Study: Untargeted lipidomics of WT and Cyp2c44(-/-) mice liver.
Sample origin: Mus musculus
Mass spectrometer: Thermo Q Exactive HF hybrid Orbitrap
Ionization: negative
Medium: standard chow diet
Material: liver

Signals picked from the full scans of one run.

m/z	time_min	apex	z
523.5100	8.98	4.6e5	-
509.4942	8.98	3.0e5	-
1022.7239	8.98	2.8e5	-
805.7264	8.98	2.7e5	1
451.4528	8.98	2.2e5	-
787.7192	8.98	1.9e5	-
214.6568	8.98	1.9e5	-
1585.1948	8.98	1.2e5	-
661.6138	8.98	1.1e5	-
1072.7385	8.99	1.2e6	1
731.6937	8.99	8.1e5	1
691.6608	8.99	7.5e5	1
693.5317	8.99	6.1e5	-
749.7030	8.99	5.5e5	1
775.7191	8.99	3.5e5	1
769.6195	8.99	3.4e5	-
897.6360	8.99	2.6e5	1
1579.2198	8.99	2.6e5	-
1559.1798	8.99	2.4e5	-
598.5418	8.99	2.3e5	-
207.4122	8.99	2.3e5	-
757.7086	8.99	2.0e5	-
719.6569	8.99	1.9e5	-
645.6195	8.99	1.7e5	-
705.6421	8.99	1.5e5	-
777.6965	8.99	1.5e5	-
735.6871	8.99	1.5e5	-
733.6730	8.99	1.4e5	-
207.4184	8.99	1.3e5	-
835.7384	8.99	1.2e5	-
538.5292	8.99	1.2e5	-
1482.9045	9.01	1.3e6	1
1529.2031	9.01	1.0e6	1
1555.2180	9.01	6.5e5	-
1589.2826	9.01	4.7e5	-
743.6017	9.01	4.6e5	-
1213.7679	9.01	4.3e5	1
1557.2287	9.01	3.4e5	-
1553.2036	9.01	3.3e5	-
896.6360	9.01	2.0e5	-
819.6198	9.01	1.3e5	-
652.5477	9.01	1.1e5	-
1263.8322	9.03	6.8e5	1
763.7191	9.03	5.5e5	1
714.5437	9.03	5.2e5	1
713.5369	9.03	3.6e5	-
1103.7327	9.03	2.6e5	-
791.7120	9.03	1.4e5	1
863.7683	9.03	1.1e5	-
934.6551	9.05	9.6e5	1
872.6404	9.05	9.2e5	1
826.6424	9.05	5.3e5	1
777.7346	9.05	5.0e5	1
808.5858	9.05	4.8e5	1
894.6604	9.05	4.5e5	-
741.5944	9.05	2.9e5	-
1479.9565	9.05	2.5e5	1
763.6111	9.05	2.0e5	-
766.5740	9.05	1.9e5	-
763.6825	9.05	1.5e5	-
933.8085	9.05	1.2e5	-
229.1083	9.05	1.1e5	-
227.0928	9.05	1.0e5	-
762.5091	9.07	1.3e6	1
885.5511	9.07	1.1e6	1
1048.7386	9.07	9.3e5	1
1193.7905	9.07	5.4e5	1
1074.7514	9.07	5.3e5	1
998.7267	9.07	4.7e5	1
826.5612	9.07	4.5e5	1
1463.9612	9.07	4.4e5	1
788.5221	9.07	2.8e5	-
807.7425	9.07	1.6e5	-
972.7139	9.07	1.4e5	-
806.6437	9.08	1.3e6	-
870.6557	9.08	5.5e5	-
936.6698	9.08	5.5e5	1
732.5554	9.08	4.9e5	-
850.5624	9.08	3.2e5	1
878.5933	9.08	2.7e5	1
828.5745	9.08	1.9e5	-
995.7208	9.08	1.1e5	-
807.6141	9.10	8.0e5	1
721.6717	9.10	7.3e5	1
784.5871	9.10	6.7e5	1
1590.2921	9.10	6.7e5	-
673.6511	9.10	6.7e5	1
204.4121	9.10	3.9e5	-
873.6857	9.10	2.7e5	-
1461.9487	9.10	1.5e5	1
803.7503	9.12	1.2e6	1
1050.7535	9.12	1.2e6	1
682.5999	9.12	1.1e6	1
846.6694	9.12	1.0e6	-
708.6156	9.12	9.9e5	1
661.6507	9.12	9.1e5	1
1016.7274	9.12	8.4e5	-
789.7352	9.12	7.3e5	1
759.7251	9.12	4.5e5	1
861.7912	9.12	4.1e5	1
819.7424	9.12	3.9e5	1
949.7376	9.12	3.6e5	1
738.5093	9.12	3.2e5	1
947.7222	9.12	3.2e5	1
1190.7689	9.12	2.5e5	1
537.5260	9.12	2.4e5	-
887.8052	9.12	2.4e5	1
951.7500	9.12	2.1e5	-
859.7765	9.12	2.1e5	1
833.7581	9.12	2.0e5	1
845.7588	9.12	2.0e5	-
821.7596	9.12	1.9e5	-
577.5571	9.12	1.9e5	-
843.7827	9.12	1.8e5	-
873.7872	9.12	1.7e5	-
765.5265	9.12	1.7e5	-
973.7343	9.12	1.6e5	-
931.8303	9.12	1.6e5	-
563.5407	9.12	1.5e5	-
905.8160	9.12	1.5e5	1
214.9693	9.12	1.5e5	-
903.7970	9.12	1.5e5	1
997.7346	9.12	1.4e5	-
875.7676	9.12	1.4e5	-
763.7546	9.12	1.4e5	-
771.7235	9.12	1.3e5	-
859.8508	9.12	1.3e5	-
607.5675	9.12	1.3e5	-
329.1615	9.12	1.1e5	-
971.7185	9.12	1.1e5	-
1011.7135	9.12	1.0e5	-
702.5455	9.14	1.1e6	-
551.5417	9.14	1.1e6	1
691.6965	9.14	1.1e6	1
773.7405	9.14	1.0e6	1
565.5568	9.14	1.0e6	1
405.3017	9.14	9.2e5	1
814.6432	9.14	8.3e5	1
845.7986	9.14	6.1e5	1
817.7658	9.14	5.5e5	1
1084.7606	9.14	4.8e5	1
680.5831	9.14	4.7e5	-
848.6170	9.14	4.6e5	-
847.7749	9.14	4.5e5	1
791.7487	9.14	3.6e5	1
889.8227	9.14	3.6e5	1
703.6616	9.14	3.1e5	1
591.5724	9.14	2.7e5	-
761.7393	9.14	2.5e5	1
714.5092	9.14	2.5e5	1
815.7883	9.14	2.5e5	-
295.2286	9.14	2.4e5	-
735.6877	9.14	2.3e5	-
343.2286	9.14	2.2e5	-
863.8086	9.14	2.2e5	-
687.6675	9.14	2.0e5	-
901.8231	9.14	2.0e5	1
919.8355	9.14	1.9e5	-
1013.7300	9.14	1.9e5	1
817.8024	9.14	1.9e5	1
877.7854	9.14	1.8e5	1
917.8159	9.14	1.8e5	1
871.8163	9.14	1.8e5	1
929.8556	9.14	1.7e5	-
904.8485	9.14	1.7e5	-
979.7264	9.14	1.6e5	-
945.8478	9.14	1.6e5	-
1031.7332	9.14	1.6e5	-
313.2394	9.14	1.5e5	-
987.7161	9.14	1.5e5	-
801.7353	9.14	1.5e5	-
549.5260	9.14	1.4e5	-
789.5278	9.14	1.4e5	-
943.8719	9.14	1.2e5	-
981.7409	9.14	1.2e5	-
815.7501	9.14	1.2e5	-
975.8579	9.14	1.1e5	-
989.7283	9.14	1.1e5	-
947.8673	9.14	1.1e5	-
1058.7555	9.14	1.1e5	-
797.6528	9.16	1.2e6	1
704.5597	9.16	8.9e5	-
214.4199	9.16	7.5e5	-
925.6646	9.16	7.4e5	-
726.6271	9.16	6.0e5	-
214.6706	9.16	3.9e5	-
848.6594	9.16	2.8e5	-
283.1919	9.16	1.5e5	-
883.6914	9.16	1.5e5	-
273.0981	9.16	1.2e5	-
756.5914	9.18	1.1e6	1
863.6875	9.18	9.9e5	1
214.4265	9.18	4.9e5	-
700.6124	9.18	3.5e5	-
214.6772	9.18	2.6e5	-
824.6181	9.18	2.5e5	1
849.6446	9.18	1.8e5	-
493.4999	9.18	1.8e5	-
726.5841	9.20	1.3e5	-
207.9159	9.22	8.6e5	2
207.9222	9.22	8.5e5	2
899.6471	9.22	7.7e5	1
821.6328	9.22	7.5e5	1
208.1666	9.22	4.5e5	-
208.1729	9.22	4.2e5	-
696.6128	9.22	2.8e5	1
769.6245	9.24	1.1e6	1
1451.2529	9.24	8.7e5	-
787.7572	9.24	7.2e5	1
746.5717	9.24	6.4e5	1
789.7699	9.24	5.6e5	-
1453.2602	9.24	3.7e5	-
819.7823	9.24	2.0e5	1
1052.7702	9.26	1.1e6	1
654.5610	9.26	1.1e6	1
628.5446	9.26	8.4e5	-
732.5773	9.26	7.1e5	1
681.5779	9.26	5.1e5	-
1076.7690	9.26	4.5e5	1
618.5807	9.26	4.4e5	-
706.5630	9.26	4.3e5	-
670.5996	9.26	3.2e5	1
812.6212	9.26	1.1e5	-
820.6465	9.28	7.2e5	-
835.6845	9.28	6.8e5	-
786.6032	9.28	4.9e5	1
801.7716	9.28	2.8e5	1
785.6472	9.29	1.1e6	1
1002.7531	9.29	8.6e5	1
913.6640	9.29	7.8e5	-
835.6481	9.29	7.4e5	1
211.4199	9.29	7.1e5	-
763.7172	9.29	5.7e5	1
211.4264	9.29	5.3e5	-
938.6873	9.29	5.0e5	-
715.6980	9.29	4.4e5	1
689.6809	9.29	4.3e5	-
211.6706	9.29	3.4e5	-
211.6771	9.29	2.6e5	-
761.7399	9.31	1.2e6	1
756.5920	9.31	1.0e6	1
704.6211	9.31	6.0e5	1
976.7393	9.31	5.8e5	1
1018.7433	9.31	5.7e5	-
703.6970	9.31	5.5e5	1
790.5405	9.31	5.3e5	-
874.6995	9.31	5.3e5	1
1479.2832	9.31	4.6e5	1
808.6237	9.31	2.8e5	1
854.5928	9.31	2.7e5	-
827.7892	9.31	2.0e5	-
783.6073	9.31	1.3e5	-
931.7257	9.31	1.2e5	-
817.8037	9.33	1.2e6	1
914.6863	9.33	1.0e6	1
862.6553	9.33	8.9e5	1
642.5607	9.33	8.4e5	-
668.5763	9.33	7.9e5	-
815.7873	9.33	7.7e5	1
757.6244	9.33	7.4e5	-
733.7435	9.33	7.3e5	1
766.5403	9.33	6.5e5	-
669.5797	9.33	5.9e5	1
593.5881	9.33	5.5e5	1
873.8289	9.33	4.2e5	1
891.7194	9.33	3.7e5	-
746.5933	9.33	3.6e5	-
903.8391	9.33	3.6e5	1
889.8195	9.33	3.4e5	1
642.5953	9.33	3.0e5	-
945.8880	9.33	2.9e5	-
632.5941	9.33	2.9e5	-
784.6252	9.33	2.4e5	-
984.7448	9.33	2.2e5	-
913.8595	9.33	2.1e5	1
1010.7614	9.33	2.0e5	-
871.8114	9.33	1.9e5	-
579.5730	9.33	1.9e5	-
943.8699	9.33	1.8e5	1
917.8551	9.33	1.6e5	1
259.1188	9.33	1.6e5	-
961.8812	9.33	1.3e5	-
905.8567	9.33	1.2e5	-
729.7140	9.33	1.2e5	-
804.7903	9.33	1.1e5	-
507.5146	9.33	1.0e5	-
885.7079	9.35	1.3e6	1
800.6186	9.35	1.3e6	1
978.7548	9.35	6.4e5	1
847.8134	9.35	5.9e5	1
833.7965	9.35	5.9e5	1
732.5911	9.35	5.0e5	-
607.6050	9.35	4.8e5	1
1467.2848	9.35	4.7e5	1
861.8268	9.35	4.6e5	-
826.6337	9.35	3.8e5	1
1443.9345	9.35	3.0e5	1
676.6253	9.35	2.5e5	-
1493.2983	9.35	2.1e5	-
214.9237	9.37	9.4e5	-
927.6796	9.37	8.5e5	1
849.6633	9.37	8.1e5	1
215.1743	9.37	4.8e5	-
728.6410	9.37	2.1e5	-
214.9303	9.39	8.1e5	-
829.8016	9.39	5.5e5	1
1054.7845	9.39	5.3e5	1
831.8192	9.39	5.2e5	1
215.1808	9.39	4.3e5	-
650.6124	9.39	2.1e5	-
724.6459	9.39	1.4e5	-
986.7614	9.39	1.4e5	-
709.6099	9.41	6.9e5	-
649.6163	9.41	1.8e5	-
688.1080	9.43	1.0e6	-
697.1751	9.43	9.6e5	-
887.8440	9.43	6.5e5	1
689.1010	9.43	4.7e5	-
300.9674	9.43	2.8e5	-
843.8186	9.43	2.4e5	1
973.9159	9.43	1.9e5	-
1394.9221	9.43	1.5e5	-
851.5667	9.43	1.2e5	-
1030.7857	9.45	1.3e6	1
1469.9504	9.45	9.6e5	1
1419.9353	9.45	9.5e5	1
885.5505	9.45	5.4e5	-
757.7448	9.45	5.2e5	1
810.5295	9.45	1.3e5	-
803.7868	9.47	8.6e5	1
805.7638	9.47	6.5e5	1
1302.2278	9.47	3.2e5	-
931.8668	9.47	2.2e5	1
827.5660	9.47	1.1e5	-
1003.9305	9.47	1.0e5	-
828.5752	9.47	1.0e5	-
773.7762	9.48	1.1e6	1
859.8500	9.48	8.4e5	1
980.7704	9.48	8.2e5	-
1433.9512	9.48	7.3e5	1
857.8341	9.48	6.6e5	1
775.7912	9.48	5.8e5	1
916.7025	9.48	5.7e5	-
745.7455	9.48	4.9e5	1
786.6362	9.48	4.7e5	-
875.8445	9.48	4.4e5	1
889.8614	9.48	4.2e5	1
915.8761	9.48	3.2e5	1
901.8592	9.48	3.0e5	1
850.5615	9.48	2.8e5	-
929.8952	9.48	2.7e5	1
735.4794	9.48	2.4e5	-
987.9367	9.48	2.2e5	-
1523.9935	9.48	2.2e5	-
535.5460	9.48	2.0e5	-
231.9319	9.48	1.8e5	-
946.8912	9.48	1.7e5	-
845.8361	9.48	1.6e5	-
214.9692	9.48	1.6e5	-
697.6104	9.48	1.4e5	-
748.9868	9.48	1.3e5	-
985.9179	9.48	1.3e5	-
549.5620	9.48	1.2e5	-
834.5311	9.48	1.1e5	-
1029.9402	9.48	1.1e5	-
933.8882	9.48	1.1e5	-
832.6062	9.48	1.1e5	-
1395.9345	9.50	1.1e6	1
634.6106	9.50	6.0e5	-
748.6085	9.50	5.4e5	1
871.8503	9.50	4.7e5	1
671.5913	9.50	3.3e5	-
678.6429	9.50	2.0e5	-
885.8692	9.50	1.4e5	-
1057.8058	9.50	1.4e5	-
917.8503	9.50	1.2e5	-
887.7245	9.52	2.8e5	1
710.4717	9.52	2.6e5	-
361.9916	9.55	4.0e5	-
1448.1801	9.55	3.8e5	1
1447.7540	9.55	3.5e5	1
362.2423	9.55	3.3e5	-
362.0060	9.55	2.0e5	-
362.2567	9.55	1.7e5	-
1448.2432	9.55	1.3e5	2
736.4869	9.56	3.4e5	-
683.6401	9.58	9.0e5	1
1049.3019	9.58	6.0e5	1
720.6505	9.58	5.7e5	1
1049.8029	9.58	2.7e5	-
1032.8015	9.58	2.3e5	-
1410.9507	9.58	2.1e5	-
726.6639	9.58	2.1e5	-
1524.9965	9.58	1.7e5	1
652.6246	9.58	1.5e5	1
1435.9669	9.60	9.5e5	1
762.6229	9.60	9.2e5	-
1500.9972	9.60	8.0e5	-
845.8346	9.60	7.8e5	1
847.8098	9.60	6.1e5	1
